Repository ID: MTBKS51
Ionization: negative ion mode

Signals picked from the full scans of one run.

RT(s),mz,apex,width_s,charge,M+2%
696,147.897,3.0e0,3,-,-
696,102.948,1.9e1,6,-,-
696,485.285,1.2e1,3,-,-
697,206.965,9.1e0,4,-,-
697,143.871,7.1e0,7,-,-
697,114.937,1.1e1,4,-,-
698,125.874,3.0e1,12,-,-
698,134.895,2.2e1,8,-,-
698,173.876,1.3e1,8,-,-
699,405.269,1.9e1,6,-,-
699,137.010,2.5e1,5,-,-
699,162.982,1.1e1,4,-,-
700,162.986,1.0e1,5,-,-
700,197.810,3.1e1,7,-,-
701,297.151,2.1e1,7,-,-
701,168.836,1.2e1,9,-,-
701,168.999,3.0e0,4,-,-
702,176.832,7.1e0,4,-,-
702,174.825,7.1e0,8,-,-
702,187.981,5.1e0,4,-,-
702,146.939,8.1e0,13,-,-
703,214.857,3.0e0,4,-,-
703,114.935,1.2e1,8,-,-
704,117.930,2.9e1,25,-,-
705,118.993,8.1e0,7,-,-
706,141.871,1.1e1,9,-,-
706,174.870,9.5e0,8,-,-
706,160.844,2.7e1,2,-,-
706,172.834,2.2e1,5,-,-
706,102.950,1.6e1,4,-,-
707,199.856,1.8e1,5,-,-
707,120.901,4.1e0,6,-,-
708,125.928,1.3e1,7,-,-
708,339.204,8.6e0,3,-,-
709,103.924,1.0e1,4,-,-
710,168.839,1.8e1,7,-,-
710,177.841,5.1e0,5,-,-
710,144.922,9.1e0,7,-,-
711,125.875,3.1e1,17,-,-
711,265.148,3.7e1,6,-,-
